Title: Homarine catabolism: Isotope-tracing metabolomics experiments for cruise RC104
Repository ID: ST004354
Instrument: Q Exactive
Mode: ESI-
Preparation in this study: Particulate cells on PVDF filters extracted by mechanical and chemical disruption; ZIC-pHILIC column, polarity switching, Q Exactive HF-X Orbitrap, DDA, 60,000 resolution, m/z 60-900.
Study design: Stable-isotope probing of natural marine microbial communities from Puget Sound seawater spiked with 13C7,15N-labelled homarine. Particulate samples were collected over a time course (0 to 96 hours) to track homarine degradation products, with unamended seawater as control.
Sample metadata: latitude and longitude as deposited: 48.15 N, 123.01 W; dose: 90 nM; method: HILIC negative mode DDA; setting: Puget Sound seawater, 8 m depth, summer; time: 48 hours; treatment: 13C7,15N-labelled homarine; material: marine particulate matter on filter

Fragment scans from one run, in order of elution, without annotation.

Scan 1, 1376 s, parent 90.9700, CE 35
90.970,100
50.002,16
74.990,10
64.018,3
65.013,2
64.005,1

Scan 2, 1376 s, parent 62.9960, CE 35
62.996,100
60.992,1

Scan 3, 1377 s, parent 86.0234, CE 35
86.023,100
68.013,4
58.029,3
59.013,3
57.992,2

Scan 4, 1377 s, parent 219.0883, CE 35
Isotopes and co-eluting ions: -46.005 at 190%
74.993,100
192.077,84
190.974,75
152.954,72
65.013,69
150.066,68
65.997,67
178.090,53
97.040,52
204.065,48

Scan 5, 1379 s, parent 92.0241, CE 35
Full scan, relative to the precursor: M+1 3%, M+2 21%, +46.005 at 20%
65.013,100
92.024,57
50.002,6
64.018,2
51.006,1
65.997,1
64.005,1

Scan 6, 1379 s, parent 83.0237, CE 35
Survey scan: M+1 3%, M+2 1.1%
83.024,100
65.013,2
68.000,1
65.997,1
56.000,1

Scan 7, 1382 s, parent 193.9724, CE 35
193.972,100
136.939,4
123.055,3
61.987,3
67.029,3
125.034,3
152.046,3
82.040,3
109.039,2
137.035,2

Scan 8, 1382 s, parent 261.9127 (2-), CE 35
257.929,100
261.913,61
270.919,52
258.429,36
235.933,28
244.939,25
74.993,22
224.942,21
248.923,19
236.434,19

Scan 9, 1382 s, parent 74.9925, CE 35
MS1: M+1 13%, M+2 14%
74.993,100

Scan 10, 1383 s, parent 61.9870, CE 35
61.987,100
61.995,63
60.992,1

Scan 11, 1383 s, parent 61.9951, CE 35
61.987,100
61.995,62
60.992,1

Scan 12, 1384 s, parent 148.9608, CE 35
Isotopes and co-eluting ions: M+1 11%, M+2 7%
148.961,100
74.993,55
106.040,7
65.997,2
65.013,2
122.024,2
122.035,2
107.024,2
81.045,1
121.051,1

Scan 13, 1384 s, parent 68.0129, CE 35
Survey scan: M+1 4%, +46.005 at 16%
68.013,100
50.002,34
65.997,3

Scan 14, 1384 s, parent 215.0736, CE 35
215.074,100
66.965,22
148.961,18
149.116,12
65.957,12
147.100,8
144.008,5
144.000,5
142.996,4
174.941,4

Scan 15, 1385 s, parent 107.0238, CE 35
65.013,100
65.997,9
64.005,6
66.008,5
66.017,1
64.018,1
79.029,1

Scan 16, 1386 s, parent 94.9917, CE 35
94.992,100
76.969,66
68.013,5
78.918,2
58.971,2
67.029,1

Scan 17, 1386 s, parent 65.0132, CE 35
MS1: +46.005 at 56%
65.013,100
64.005,2

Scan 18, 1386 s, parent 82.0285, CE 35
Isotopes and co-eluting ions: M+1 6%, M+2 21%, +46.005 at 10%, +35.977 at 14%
82.029,100
65.997,9
64.018,6
66.008,3
55.018,1

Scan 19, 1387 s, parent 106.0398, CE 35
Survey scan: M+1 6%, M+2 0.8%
106.040,100
65.013,16
64.018,9
79.029,1
64.958,1

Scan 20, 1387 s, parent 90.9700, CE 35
90.970,100
50.002,12
74.990,11
64.018,2
59.966,1
64.005,1

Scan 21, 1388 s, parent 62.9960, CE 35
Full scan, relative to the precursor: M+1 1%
62.996,100
60.992,1

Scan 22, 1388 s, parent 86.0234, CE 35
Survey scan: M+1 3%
86.023,100
68.013,3
58.029,3
57.992,3
59.013,2
50.921,1

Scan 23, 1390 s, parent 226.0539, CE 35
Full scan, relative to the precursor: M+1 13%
156.012,100
57.033,71
226.054,63
141.001,30
92.049,11
199.062,11
217.090,7
172.051,6
93.033,4
74.992,3

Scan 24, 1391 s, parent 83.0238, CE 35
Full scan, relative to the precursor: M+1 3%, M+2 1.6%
83.024,100
65.013,3
68.000,2
65.997,1

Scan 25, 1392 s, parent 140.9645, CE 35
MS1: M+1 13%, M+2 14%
74.993,100
114.009,3
63.961,3
99.055,3
99.019,2
75.993,2
140.965,2
83.024,1
98.024,1
111.019,1

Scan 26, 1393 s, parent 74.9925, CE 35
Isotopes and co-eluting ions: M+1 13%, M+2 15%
74.993,100

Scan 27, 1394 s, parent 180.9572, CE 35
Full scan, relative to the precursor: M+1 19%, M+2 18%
74.993,100
140.965,39
158.975,15
180.957,3
82.040,3
75.993,2
110.035,1
154.040,1
124.051,1
65.997,1

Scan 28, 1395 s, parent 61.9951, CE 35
61.987,100
61.995,59
60.992,1

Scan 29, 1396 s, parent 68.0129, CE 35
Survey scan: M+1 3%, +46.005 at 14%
68.013,100
50.002,25
65.997,3

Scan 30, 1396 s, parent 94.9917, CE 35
94.992,100
76.969,81
68.013,7
78.918,3
58.971,2
67.029,1
50.002,1
65.997,1

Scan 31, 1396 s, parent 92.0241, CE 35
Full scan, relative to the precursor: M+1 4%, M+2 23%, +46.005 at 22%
65.013,100
92.024,57
50.002,6
65.997,2
64.018,1
64.005,1
51.006,1

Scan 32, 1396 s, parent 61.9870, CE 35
61.987,100
61.995,55
60.992,1

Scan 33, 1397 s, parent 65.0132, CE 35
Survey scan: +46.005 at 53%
65.013,100
64.005,3

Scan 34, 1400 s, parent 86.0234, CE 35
86.023,100
68.013,4
57.992,3
58.029,3
59.013,2
83.909,1

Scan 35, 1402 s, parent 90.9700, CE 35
90.970,100
50.002,24
74.990,13
64.018,3
65.013,2
59.966,1
64.005,1
61.989,1
55.894,1
52.073,1

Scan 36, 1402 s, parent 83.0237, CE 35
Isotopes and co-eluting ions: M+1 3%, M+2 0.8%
83.024,100
65.013,3
68.000,1
65.997,1

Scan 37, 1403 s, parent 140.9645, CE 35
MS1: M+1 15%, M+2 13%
74.993,100
114.009,2
99.055,2
140.965,2
75.993,1
63.961,1
99.019,1

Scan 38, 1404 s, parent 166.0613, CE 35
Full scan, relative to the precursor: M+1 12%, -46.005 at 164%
124.051,100
166.061,96
97.040,84
139.050,70
79.956,68
109.040,62
82.040,59
125.035,56
81.045,53
65.013,49

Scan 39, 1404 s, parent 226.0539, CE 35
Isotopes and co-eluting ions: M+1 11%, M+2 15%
156.012,100
57.033,73
226.054,59
141.001,34
199.062,10
92.049,9
172.051,7
63.961,5
93.033,4
65.013,4

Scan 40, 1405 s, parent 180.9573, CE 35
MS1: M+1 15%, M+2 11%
74.993,100
140.965,44
158.975,16
180.957,4
82.040,2
75.993,1
154.040,1
138.066,1

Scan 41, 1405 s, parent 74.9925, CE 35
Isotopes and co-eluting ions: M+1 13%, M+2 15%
74.993,100
72.992,1

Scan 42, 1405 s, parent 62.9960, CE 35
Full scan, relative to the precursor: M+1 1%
62.996,100
60.992,1

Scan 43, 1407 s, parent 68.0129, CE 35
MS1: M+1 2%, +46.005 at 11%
68.013,100
50.002,33
65.997,3

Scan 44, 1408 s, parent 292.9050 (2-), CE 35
74.993,100
246.930,39
292.906,30
484.838,24
378.873,23
236.105,18
352.894,18
221.154,14
259.919,13
224.947,12

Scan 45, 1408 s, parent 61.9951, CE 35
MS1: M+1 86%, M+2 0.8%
61.987,100
61.995,68
60.992,1

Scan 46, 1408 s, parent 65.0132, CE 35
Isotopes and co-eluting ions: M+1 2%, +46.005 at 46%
65.013,100
64.005,4

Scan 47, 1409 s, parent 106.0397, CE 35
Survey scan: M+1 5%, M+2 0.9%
106.040,100
65.013,15
64.018,10
79.029,1
65.997,1

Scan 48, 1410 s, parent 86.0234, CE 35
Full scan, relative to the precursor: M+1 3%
86.024,100
57.992,3
68.013,3
58.029,2
59.013,1
58.005,1
65.087,1

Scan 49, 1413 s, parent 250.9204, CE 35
74.993,100
188.939,35
206.949,15
246.930,11
140.965,8
75.993,6
56.995,5
156.942,5
224.947,4
156.055,3

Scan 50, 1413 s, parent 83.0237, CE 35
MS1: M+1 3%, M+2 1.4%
83.024,100
65.013,4
68.000,2
65.997,1

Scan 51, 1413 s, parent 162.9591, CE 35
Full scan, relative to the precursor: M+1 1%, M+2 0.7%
56.995,100
122.966,61
140.977,40
162.959,16
121.051,5
82.040,4
136.051,3
96.987,2
120.056,2
121.040,1

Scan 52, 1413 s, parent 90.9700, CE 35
90.970,100
50.002,54
74.990,18
64.018,9
65.013,4
64.006,2
59.966,2
58.083,2
87.886,1
85.054,1

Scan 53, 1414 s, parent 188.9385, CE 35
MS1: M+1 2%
188.939,100
56.995,88
59.984,13
148.961,9
162.959,6
162.066,4
148.051,3
106.040,3
65.013,2
65.997,2

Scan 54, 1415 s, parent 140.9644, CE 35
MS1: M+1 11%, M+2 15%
74.993,100
75.993,2
140.965,2
99.055,1
114.009,1

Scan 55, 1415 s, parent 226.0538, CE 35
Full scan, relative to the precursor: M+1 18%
156.012,100
57.033,79
226.054,57
141.001,39
199.062,13
172.051,9
92.049,8
65.013,5
63.961,5
93.033,4

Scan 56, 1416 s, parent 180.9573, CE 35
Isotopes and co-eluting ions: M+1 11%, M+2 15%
74.993,100
140.965,47
158.975,15
180.957,5
75.993,2

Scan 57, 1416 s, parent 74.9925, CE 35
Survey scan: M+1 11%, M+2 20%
74.993,100
72.992,2
57.992,1
59.966,1

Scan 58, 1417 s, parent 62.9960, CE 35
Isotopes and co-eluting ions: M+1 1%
62.996,100
60.992,1

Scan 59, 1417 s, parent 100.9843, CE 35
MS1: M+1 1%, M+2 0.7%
56.995,100
60.992,59
63.945,8
74.993,8
80.895,8

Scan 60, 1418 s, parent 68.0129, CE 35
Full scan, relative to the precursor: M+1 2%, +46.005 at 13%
68.013,100
50.002,35
65.997,3

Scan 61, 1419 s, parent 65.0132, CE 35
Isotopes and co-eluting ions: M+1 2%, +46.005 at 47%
65.013,100
64.005,4

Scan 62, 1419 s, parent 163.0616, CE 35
56.995,100
122.966,66
140.977,39
96.987,3
121.051,2
82.040,1
60.992,1
163.062,1

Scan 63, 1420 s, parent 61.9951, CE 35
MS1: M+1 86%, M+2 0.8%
61.995,100
61.987,92
60.992,1

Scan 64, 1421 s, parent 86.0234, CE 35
86.024,100
57.992,4
68.013,4
58.029,3
59.013,2
52.975,1

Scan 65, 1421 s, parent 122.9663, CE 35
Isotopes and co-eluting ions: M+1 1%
56.995,100
59.984,31
81.045,12
122.966,10
65.013,6
82.029,5
66.009,3
104.067,3
83.973,3

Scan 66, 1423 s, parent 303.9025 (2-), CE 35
400.868,100
74.993,92
224.947,38
188.939,36
140.964,30
294.903,28
206.937,28
180.957,23
312.915,17
206.949,16

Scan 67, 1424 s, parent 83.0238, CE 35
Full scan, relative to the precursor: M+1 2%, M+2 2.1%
83.024,100
65.013,4
68.000,2
65.997,2

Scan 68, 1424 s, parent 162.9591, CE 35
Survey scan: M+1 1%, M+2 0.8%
56.995,100
122.966,64
140.977,39
162.959,16
96.987,3
60.992,1
121.051,1

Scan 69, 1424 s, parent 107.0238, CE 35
65.013,100
65.997,21
107.024,14
64.005,7
66.009,5
79.029,2
64.018,1

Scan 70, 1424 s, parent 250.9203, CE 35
74.993,100
188.939,36
206.949,18
246.930,11
140.965,8
75.993,8
56.995,5
224.947,3
158.975,3
218.092,3

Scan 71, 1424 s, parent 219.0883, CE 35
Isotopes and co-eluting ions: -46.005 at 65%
219.088,100
65.997,70
72.992,59
192.078,59
192.040,56
82.040,50
162.066,47
148.050,44
149.034,44
109.039,42

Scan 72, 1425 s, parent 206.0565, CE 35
188.939,100
56.995,57
59.984,47
74.993,21
162.959,20
122.966,12
140.965,10
82.040,8
65.997,7
136.050,6

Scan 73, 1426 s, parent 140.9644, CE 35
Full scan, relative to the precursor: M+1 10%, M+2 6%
74.993,100
140.965,2
63.961,2
114.009,2
99.055,1
75.993,1
98.024,1
56.995,1

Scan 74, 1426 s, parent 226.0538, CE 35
156.012,100
57.033,71
226.054,67
141.001,43
199.062,10
92.049,9
172.051,9
65.013,4
65.997,4
158.035,4

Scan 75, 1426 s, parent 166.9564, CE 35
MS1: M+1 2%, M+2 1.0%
122.966,100
140.977,53
110.024,44
60.992,32
82.040,29
111.106,29

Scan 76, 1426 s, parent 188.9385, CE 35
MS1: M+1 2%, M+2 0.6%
188.939,100
56.995,87
59.984,13
162.959,5
114.964,1
148.961,1
162.067,1
91.029,1
106.040,1

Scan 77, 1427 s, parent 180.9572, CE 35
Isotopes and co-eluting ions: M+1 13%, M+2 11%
74.993,100
140.965,49
158.975,16
180.957,6
75.993,2

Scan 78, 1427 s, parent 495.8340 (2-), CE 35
495.835,100
400.868,35
188.939,14
294.903,9
246.930,9
458.858,8
206.949,7
482.845,6
352.894,6
312.915,6

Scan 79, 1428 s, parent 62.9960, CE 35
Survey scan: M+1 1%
62.996,100

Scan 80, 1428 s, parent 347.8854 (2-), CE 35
188.939,100
400.868,78
294.903,64
206.949,37
312.914,31
347.886,14
56.995,13
506.832,11
356.904,9
162.959,5

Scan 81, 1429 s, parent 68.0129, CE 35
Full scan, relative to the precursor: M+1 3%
68.013,100
50.002,40
65.997,3

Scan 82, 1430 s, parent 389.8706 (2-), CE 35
389.871,100
400.868,79
246.930,70
188.939,56
294.904,50
334.896,48
378.873,41
312.914,33
352.894,30
206.949,26

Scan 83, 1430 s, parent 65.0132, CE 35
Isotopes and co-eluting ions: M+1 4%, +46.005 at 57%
65.013,100
64.005,4

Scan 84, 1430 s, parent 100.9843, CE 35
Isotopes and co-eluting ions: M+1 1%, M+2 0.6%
56.995,100
60.992,42
74.018,7
63.015,6
74.001,6
73.921,6

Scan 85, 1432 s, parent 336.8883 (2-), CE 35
246.930,100
188.939,72
400.868,65
296.908,56
190.943,33
294.904,33
314.919,30
206.949,28
140.965,28
312.914,19

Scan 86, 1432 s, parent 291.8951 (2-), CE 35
188.939,100
394.851,83
206.949,50
306.897,33
156.942,32
56.995,27
291.895,24
288.887,17
262.908,17
368.872,11

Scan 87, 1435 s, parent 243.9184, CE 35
188.939,100
206.949,56
56.995,23
162.959,8
243.919,8
217.072,4
59.984,3
190.062,2
160.051,2
65.997,2

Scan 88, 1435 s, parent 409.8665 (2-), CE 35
409.867,100
400.868,78
389.871,78
246.930,37
378.873,30
188.939,28
74.993,26
294.903,21
418.866,20
352.894,19

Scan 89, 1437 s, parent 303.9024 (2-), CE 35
400.868,100
74.993,91
188.939,39
224.948,35
206.937,31
140.965,30
294.904,29
180.957,20
312.915,17
206.949,16

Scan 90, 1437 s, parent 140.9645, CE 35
74.993,100
114.009,4
56.995,3
99.055,3
75.993,3
63.961,2
140.965,2
99.019,2
76.997,1
111.019,1

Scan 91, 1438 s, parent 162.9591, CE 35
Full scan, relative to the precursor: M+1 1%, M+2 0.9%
56.995,100
122.966,62
140.977,37
162.959,15
96.987,2
60.992,1

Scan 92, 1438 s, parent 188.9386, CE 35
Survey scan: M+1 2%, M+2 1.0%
188.939,100
56.995,87
59.984,15
162.959,5
162.066,1
174.027,1

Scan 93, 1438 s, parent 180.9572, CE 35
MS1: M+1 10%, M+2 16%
74.993,100
140.965,48
158.975,15
180.957,5
75.993,2
82.040,1
56.995,1

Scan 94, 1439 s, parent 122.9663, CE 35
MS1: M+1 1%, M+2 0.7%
56.995,100
59.984,32
122.966,10
81.045,9
65.013,3
73.968,2

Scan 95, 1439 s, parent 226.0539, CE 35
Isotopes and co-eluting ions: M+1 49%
156.012,100
57.033,67
226.054,63
141.001,42
199.062,11
92.049,11
172.051,7
93.033,7
216.847,6
63.961,4

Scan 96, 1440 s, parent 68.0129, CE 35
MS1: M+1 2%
68.013,100
50.002,37
65.997,3

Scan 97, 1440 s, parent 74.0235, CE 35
57.992,100
74.023,98
59.984,11
59.013,4
70.552,1

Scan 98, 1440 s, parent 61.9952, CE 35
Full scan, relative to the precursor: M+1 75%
61.995,100
61.987,84
60.992,1

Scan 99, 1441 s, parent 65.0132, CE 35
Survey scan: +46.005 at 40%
65.013,100
64.005,4

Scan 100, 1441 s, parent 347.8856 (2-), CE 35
188.939,100
400.868,75
294.903,68
206.949,35
312.914,30
347.886,13
56.995,12
506.832,11
162.959,6
356.904,5
